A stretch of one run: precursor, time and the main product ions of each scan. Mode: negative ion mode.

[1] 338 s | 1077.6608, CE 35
1031.6536,100
697.3317,5
554.2385,5
365.1600,4
259.1180,3
699.4820,3
130.0614,3
680.8140,3
206.0325,2
327.7399,2

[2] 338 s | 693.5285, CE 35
693.5275,100
517.4598,19
499.4497,1
647.5307,1
517.4153,1
629.5193,1
115.0392,1
101.0236,1
99.0079,1

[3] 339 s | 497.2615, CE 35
497.2607,100
272.0400,5
293.1734,3
288.2075,3
141.0057,2
81.0101,2

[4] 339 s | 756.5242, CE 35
659.2926,100
240.0997,79
239.0463,77
341.7031,72
165.9396,69
98.8771,52
111.8426,51
114.1231,47
99.9916,46
99.9621,44

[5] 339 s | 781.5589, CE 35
745.5818,100
781.5575,61
506.4305,38
488.4200,35
536.4408,12
520.4476,10
425.2750,7
168.1130,7
502.4369,6
186.1236,5

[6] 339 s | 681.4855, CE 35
158.9745,100
100.9329,77
115.9199,39
334.9227,6
526.1080,6
476.1481,6
577.2961,5
590.3716,5
480.7422,5
547.3471,5

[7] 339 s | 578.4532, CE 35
542.4775,100
578.4535,49
282.8838,12
285.0820,11
100.8561,9
123.8391,9
229.1286,8
184.1153,8

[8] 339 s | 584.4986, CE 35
538.2092,100
406.8211,90
339.9238,89
188.2031,87
127.9935,75
117.1153,71

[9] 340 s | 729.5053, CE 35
693.5334,100
517.4629,7
715.4006,3
315.0374,3
328.1697,2
195.1814,2
169.8927,2
138.1499,2
417.6569,2
445.4862,2

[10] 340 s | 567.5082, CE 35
499.4138,100
151.9372,71
436.1111,71
486.0753,70
521.5027,64

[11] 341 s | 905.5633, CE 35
158.9745,100
100.9329,68
115.9199,49
611.6301,16
419.1720,16
838.1572,15
358.8807,15
839.0951,15
668.4799,15
255.3229,14

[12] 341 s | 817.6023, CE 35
771.5972,100
532.4460,41
514.4365,33
562.4561,22
425.2760,9
560.7888,6
698.9028,6
362.3400,6
248.7432,6
404.2826,5

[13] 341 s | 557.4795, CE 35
507.3228,100
181.8645,86
223.9499,86
282.8889,85
472.0469,82
84.0226,82
102.9017,78
256.2672,77
119.0282,75
524.9335,75

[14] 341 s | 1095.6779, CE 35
1059.7048,100
1015.6849,40
1057.6909,28
469.2767,26
629.0211,26
474.8239,25
955.4106,25
226.0315,23
377.9255,22
330.1290,21

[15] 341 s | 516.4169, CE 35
336.7147,100
312.2547,90
276.1880,83
203.8990,80
89.9195,71

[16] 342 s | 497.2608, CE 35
497.2619,100
245.8583,9
432.0279,9
167.9013,8
397.7522,8
71.9992,7
74.9749,7

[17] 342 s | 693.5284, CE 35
693.5280,100
517.4601,21
647.5266,2
629.5194,1
236.2336,1
264.1444,1
493.0398,1
484.5399,1
83.0132,1
403.8177,1

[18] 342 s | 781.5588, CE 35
745.5817,100
781.5574,67
520.4456,31
502.4344,23
506.4302,15
488.4196,10
550.4572,9
186.1232,7
411.2585,7
419.3621,6

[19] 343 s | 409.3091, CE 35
409.3095,100
349.3180,4
301.7737,4
363.6592,4
404.1058,4

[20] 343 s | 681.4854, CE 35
100.9329,100
158.9744,91
115.9199,58
392.9341,11
385.0288,10
320.3917,10
378.2403,9
191.0721,9
294.0245,9

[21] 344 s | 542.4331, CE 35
352.0729,100
274.9048,95
75.9424,92
336.8750,85
92.9490,83

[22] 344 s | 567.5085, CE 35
337.0795,100
499.4117,96
250.9665,90
253.7184,82
396.3216,80

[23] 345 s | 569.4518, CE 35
391.2326,100
523.3296,39
462.0208,8
164.1322,7
112.0252,7
236.7803,7
109.1184,7
222.7902,7

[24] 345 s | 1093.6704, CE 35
709.1629,100
692.8204,99
459.4796,85
842.9199,83
539.2659,82
975.4294,80
468.9720,71
162.8771,57
128.0207,57
106.9279,47

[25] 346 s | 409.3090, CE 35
409.3094,100
173.1105,5
73.1031,5
203.2576,4
249.0429,4
373.4127,4
64.0885,4
90.1125,4
67.9268,4

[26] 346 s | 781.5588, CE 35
745.5820,100
781.5581,62
502.4356,28
520.4461,24
168.1131,11
185.1650,6
411.2585,6
426.6812,5
130.0865,5
211.9439,4

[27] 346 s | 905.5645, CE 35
158.9746,100
100.9330,64
115.9201,51
774.2239,29
584.5661,26
435.1475,25
456.3754,25
282.8106,25
336.9832,25
481.9910,24

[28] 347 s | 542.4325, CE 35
122.1555,100
193.1454,99
129.8331,88
150.1676,86

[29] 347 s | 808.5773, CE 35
808.5772,100
762.4247,87
671.7226,74
490.7110,72
332.9072,66
133.8346,52
160.0308,51
98.9241,32
91.0745,30

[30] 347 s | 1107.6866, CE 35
1071.7045,100
986.2214,39
1092.2662,39
351.7442,37
955.5428,35
789.9835,35
326.0561,34
400.2292,31
218.2668,30
256.8985,30

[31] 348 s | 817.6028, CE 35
771.5964,100
514.4344,38
532.4478,25
289.7533,17
331.2654,16
450.1512,16
282.0366,15
235.2265,14

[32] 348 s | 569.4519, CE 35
391.2328,100
523.3299,65
458.0853,10
439.8072,9
149.8598,8
200.7749,8

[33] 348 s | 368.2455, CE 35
324.0917,100
296.0966,55
224.0757,40
199.0447,26
183.0497,22
268.0648,21
149.9346,18
204.2566,15
69.9932,15
233.1179,15

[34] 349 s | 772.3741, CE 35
594.3812,100
462.2845,86
726.4781,56
158.9743,55
100.9327,40
115.9202,29
185.9472,21
651.8331,19
333.7496,19
371.2873,19

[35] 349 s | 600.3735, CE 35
554.3687,100
185.0942,66
300.1313,61
156.0733,61
294.1633,61
181.8500,61
388.1318,60
179.1291,59
78.0381,57
130.1245,56

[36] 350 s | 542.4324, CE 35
173.4046,100
193.2762,11
271.3199,9
77.5155,9
112.1476,9

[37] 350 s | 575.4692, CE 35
575.4705,100
79.9568,4
347.2246,1
520.5607,1
190.8352,1
75.0745,1
385.7823,1
549.4305,1

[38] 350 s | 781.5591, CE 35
745.5828,100
781.5601,61
520.4467,47
502.4366,31
168.1133,15
286.7065,12
679.3093,12
534.7071,12
561.1359,12
301.2578,11

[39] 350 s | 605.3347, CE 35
158.9747,100
100.9331,80
115.9201,35
413.0370,19
585.0160,17
493.3899,17
139.8230,16
131.0642,15
409.4980,15
375.6503,15

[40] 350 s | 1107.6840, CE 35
1071.7059,100
1027.6818,31
418.2036,10
691.3409,8
492.0608,7
450.7018,6
573.5264,5
798.9031,5
653.9753,5
252.8466,5

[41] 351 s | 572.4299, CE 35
273.9223,100
432.7888,95
234.1570,91
445.8849,89
519.0378,85
130.8576,82
358.7213,80
378.8738,79
233.1528,77
121.0162,76

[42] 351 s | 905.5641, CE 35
158.9748,100
100.9329,94
726.2914,45
670.7242,42
548.6038,42
726.3660,41
367.9267,40
431.4340,39
192.0803,38
139.8694,36

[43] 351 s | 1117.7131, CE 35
1071.7067,100
1027.6810,52
940.8794,19
649.2020,19
512.5717,19
468.7069,19
342.2486,18
498.0639,17
333.7332,16
116.8877,12

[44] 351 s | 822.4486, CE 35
253.2157,100
686.4744,60
754.4586,26
537.4639,17
645.8170,15
563.7922,14
292.6976,13
803.3477,13
229.1260,12
159.1120,11

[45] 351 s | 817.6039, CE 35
771.5975,100
514.4359,25
532.4470,24
528.4504,21
546.4614,18
798.4776,14
748.9546,14
405.2014,13
491.9126,13
432.3846,13

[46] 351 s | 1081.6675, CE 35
1045.6902,100
1001.6682,29
418.2052,17
405.4944,15
335.2558,12
590.7646,12
649.0474,11
540.9362,11
163.9314,11
353.6569,10

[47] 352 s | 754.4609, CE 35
253.2158,100
686.4743,70
543.0046,7
501.8990,7
218.2451,6
288.2218,6
196.1131,5
153.8550,5
122.0693,4
104.8487,4

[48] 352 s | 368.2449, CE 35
324.0917,100
224.0763,56
296.0966,45
226.0182,17
268.0654,15
251.9987,15
174.2217,14
71.0063,14
293.7989,12
183.0500,12

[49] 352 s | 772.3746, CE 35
594.3811,100
462.2845,65
726.4798,60
158.9746,44
100.9329,36
115.9200,18
489.2773,13
284.9405,13
334.7671,13
126.8549,10

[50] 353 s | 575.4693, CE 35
575.4694,100
79.9567,2
347.2242,1
159.1598,1
558.2032,1
548.1966,1
571.7308,1
126.0716,1
244.1161,1
561.6010,1

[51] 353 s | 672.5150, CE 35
173.4108,100
173.4014,91
494.3124,22
255.6610,19
125.5797,19
299.7882,18
489.8754,18
150.2977,17
102.5307,16
85.6857,16

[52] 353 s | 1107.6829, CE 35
1071.7065,100
1027.6797,37
500.1000,7
418.2064,6
1107.6837,6
271.9954,5
182.8943,5
332.3234,5
508.1186,5
543.3417,5

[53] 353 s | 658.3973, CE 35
482.2976,100
614.3938,85
480.2961,39
481.2975,27
377.2399,23
468.1818,15
330.9877,15
122.9758,15
132.0054,13
431.9206,13

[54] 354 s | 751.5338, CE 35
751.5335,100
736.5107,39
693.4927,32
721.4882,30
377.8128,5
476.1139,5
217.9043,5
642.1957,5
243.0523,5
377.0380,5

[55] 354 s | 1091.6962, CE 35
1045.6901,100
1001.6640,38
335.0042,12
233.2862,10
492.6928,10
221.8736,9
822.3821,9
322.8578,9
329.1232,8
163.9653,8

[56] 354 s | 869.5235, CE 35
585.2416,100
112.9849,89
648.2234,88
355.0005,85
593.0110,83
699.8116,82
653.9019,81
501.2278,81
328.7084,79
289.7430,79

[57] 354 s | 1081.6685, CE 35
1045.6896,100
1001.6647,34
677.3290,12
536.2501,8
721.3556,5
326.0204,4
829.7940,4
418.2075,4
525.8887,4
788.0207,4

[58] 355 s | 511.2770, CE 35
511.2768,100
333.0717,21
465.1692,19
102.9560,5
315.0611,5
272.0406,3
368.9757,3
409.1734,3
238.8695,3

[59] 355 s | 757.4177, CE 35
158.9747,100
100.9329,82
115.9200,42
646.8780,33
295.2878,33
620.0057,31
236.8818,28
135.0924,23
128.0121,22

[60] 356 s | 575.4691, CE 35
575.4692,100
499.0871,3
153.8593,3
402.1234,2
79.9567,2
240.1976,2
100.1223,2
133.9779,2

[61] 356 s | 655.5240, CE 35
155.0455,100
609.5187,71
111.0559,70
453.4422,33
561.5322,32
129.8390,30
256.3177,28
204.2422,27
174.2136,25
221.9552,25

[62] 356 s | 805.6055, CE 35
759.5980,100
520.4457,32
502.4354,31
627.5175,26
550.4561,15
425.2739,5
168.1132,5
130.0866,5
350.3397,4
186.1234,3

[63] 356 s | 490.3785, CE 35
490.3788,100
466.3098,8
461.0634,7
263.0102,7
145.0958,6
300.0806,6
350.7017,6
96.8540,6

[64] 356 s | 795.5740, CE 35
759.5973,100
795.5725,83
502.4358,44
520.4462,43
130.0865,12
168.1132,11
550.4557,11
425.2748,11
350.3411,7
186.1230,6

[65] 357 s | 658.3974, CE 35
614.3931,100
482.2962,86
480.2956,38
481.2974,23
119.9635,13
243.0042,12
209.0455,11
159.8605,10

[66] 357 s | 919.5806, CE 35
158.9746,100
100.9329,70
115.9199,29
741.6030,22
593.3331,16
712.3799,13
169.9131,11
143.8650,11
127.9512,10
113.0553,9

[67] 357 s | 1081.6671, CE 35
1045.6902,100
1001.6671,42
203.0823,9
514.8828,7
418.2069,7
512.7139,7
328.9094,7
470.5633,6
189.9496,6
144.9308,5

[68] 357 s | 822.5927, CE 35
822.5920,100
381.1432,76
686.4751,75
356.9389,74
784.0659,71
373.7847,68
319.2499,66
209.9450,65
341.9811,64
335.2467,63

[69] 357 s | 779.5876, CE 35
733.5820,100
476.4205,31
494.4310,30
524.4417,21
186.1236,7
130.0867,6
451.4709,6
543.3622,5
408.9853,5
156.9953,5

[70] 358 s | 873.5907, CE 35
112.9849,100
498.9926,24
557.3082,24
669.9178,24
358.0468,21
247.2879,20
234.1879,20
504.9985,19
117.9958,13
114.1259,12

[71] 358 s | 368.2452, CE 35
224.0759,100
324.0917,95
296.0972,55
199.0433,18
182.0306,17
363.4257,16
64.9002,16
63.0545,16
139.1059,14

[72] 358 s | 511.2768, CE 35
511.2770,100
333.0718,34
465.1687,26
102.9562,14
238.9302,7
225.9988,6
187.1706,6
162.1746,5
412.7873,5
162.8616,5

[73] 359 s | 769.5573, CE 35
733.5823,100
769.5549,75
494.4302,36
476.4201,33
723.5363,12
524.4413,11
168.1130,11
608.1443,10
313.9103,10
500.1397,9

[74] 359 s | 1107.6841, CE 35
1071.7030,100
648.6213,43
878.8859,38
349.8416,35
284.2888,35
342.8288,34
1039.8832,34
491.7459,32
414.9840,31
269.8116,30

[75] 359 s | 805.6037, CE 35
759.5976,100
520.4460,38
502.4357,36
550.4567,18
627.5180,17
168.1135,8
130.0867,7
186.1238,6
425.2748,6
350.3413,5

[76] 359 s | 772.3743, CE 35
462.2850,100
594.3813,96
726.4785,71
158.9745,47
375.2379,18
100.9332,18
593.1264,17
617.0385,16
456.1440,16
115.9201,16

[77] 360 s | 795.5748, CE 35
759.5975,100
795.5712,65
520.4462,49
502.4362,43
550.4569,10
168.1130,9
425.2764,9
130.0865,7
419.3627,5
391.2592,4

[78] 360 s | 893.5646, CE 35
158.9745,100
100.9329,96
115.9200,65
290.3030,47
228.0751,41
449.6700,39
407.3121,39
285.3044,37
234.1534,36
119.8846,27

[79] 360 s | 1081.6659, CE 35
1045.6868,100
1001.6733,30
568.4766,21
279.8666,19
583.1126,19
271.8036,19

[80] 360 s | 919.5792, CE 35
158.9745,100
100.9329,54
115.9201,28
741.6065,17
337.0649,13
554.8497,12
693.5634,12
324.3730,11
276.7780,11
355.9209,11

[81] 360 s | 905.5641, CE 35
158.9746,100
100.9329,79
115.9199,45
684.6457,12
183.0301,10
157.9469,9
136.0891,9
155.9498,8
107.0294,7
120.1493,7

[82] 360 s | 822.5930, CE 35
684.5182,100
530.4719,97
187.8654,91
431.6844,89
173.8645,88
195.1829,82
222.0919,81
104.0032,50

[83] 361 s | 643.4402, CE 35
465.2723,100
597.3690,99
575.4680,71
451.3789,65
507.3171,59
423.5041,38
159.8209,36
489.5395,34
83.1120,31
164.0588,30

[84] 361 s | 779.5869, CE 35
733.5813,100
476.4200,31
494.4312,29
524.4413,18
168.1131,7
324.3255,6
130.0868,5
312.2650,4
273.9172,4
347.3715,4

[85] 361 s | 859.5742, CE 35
112.9848,100
745.5829,21
795.5607,16
739.8234,16
796.8964,15
536.9657,14
156.1141,12
135.8734,11
143.1498,9
105.9447,8

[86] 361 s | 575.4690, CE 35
575.4692,100
153.8261,4
347.2268,3
469.5471,3
562.7441,3
294.2562,3
400.6517,3
466.6510,3
437.3654,3
253.2743,3

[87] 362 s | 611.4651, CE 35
611.4651,100
278.8699,36
186.0223,35
137.0766,34
102.1242,33

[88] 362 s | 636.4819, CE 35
590.4769,100
469.4036,13
572.4677,9
481.4021,9
107.1181,3
293.8743,3
596.7609,3
475.3066,3
441.3909,3
100.0399,3

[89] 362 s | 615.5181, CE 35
221.8909,100
502.8312,98
362.6763,92
153.8226,89
239.2391,88
150.1822,86
88.0964,86
399.4058,84
239.2251,79
138.9563,78

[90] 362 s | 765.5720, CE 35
719.5665,100
490.4356,24
508.4462,21
705.5435,10
538.4559,9
629.5220,7
397.2428,4
719.3737,4
186.1238,4
116.0709,4

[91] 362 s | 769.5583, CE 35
733.5817,100
769.5540,94
494.4312,45
476.4194,43
705.4978,35
242.7216,27
423.1996,22
712.7665,21
342.8111,21
313.0788,20

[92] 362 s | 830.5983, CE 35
745.5826,100
516.4512,29
534.4613,23
564.4705,11
762.5458,6
394.2636,5
245.0633,4
429.5251,4
518.4790,4
134.8329,4

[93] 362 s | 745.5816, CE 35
699.4756,100
745.5836,76
516.4495,27
210.8822,23
403.2960,22
386.7500,22
200.9145,21
209.1556,21
191.1430,20
108.9764,20

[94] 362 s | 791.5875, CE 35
745.5817,100
534.4614,26
516.4507,25
564.4717,10
397.2431,5
168.1130,4
116.0708,4
186.1235,3
364.3562,3
433.3771,3

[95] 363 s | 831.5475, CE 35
746.5850,100
112.9848,30
785.6142,26
535.4648,20
528.4468,13
703.5408,12
534.4619,12
772.9137,11
517.4548,10
445.2151,9

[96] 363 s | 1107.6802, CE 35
1071.6892,100
327.1423,63
543.2115,60
288.9613,50
223.9011,47
140.9949,42
115.8712,36

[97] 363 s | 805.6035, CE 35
759.5981,100
627.5177,31
520.4458,31
502.4352,30
550.4559,15
168.1130,7
350.3410,5
425.2744,5
720.5693,4
130.0863,3

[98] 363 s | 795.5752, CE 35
759.5981,100
502.4366,42
520.4471,33
550.4573,18
377.2453,16
749.5947,15
255.2319,15
632.7819,13
180.1987,8
183.0153,8

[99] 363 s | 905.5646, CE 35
158.9746,100
100.9329,66
115.9200,54
99.9252,6
631.7360,5
261.7370,5
781.6693,5
299.6767,5
623.9703,5
443.3387,5

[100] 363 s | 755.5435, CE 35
720.5705,100
509.4501,31
491.4398,21
575.8386,8
116.0711,7
490.4364,7
416.4251,7
574.3581,7
708.7391,7
616.2349,6

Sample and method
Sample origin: Homo sapiens
Mass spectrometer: Obitrap ID-X Tribrid
Sample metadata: material: tibial bone; time: 834 days post-mortem; method: HILIC, negative ESI, metabolomics; decomposition stage: Skeletonised; clinical group: deceased body donor
Data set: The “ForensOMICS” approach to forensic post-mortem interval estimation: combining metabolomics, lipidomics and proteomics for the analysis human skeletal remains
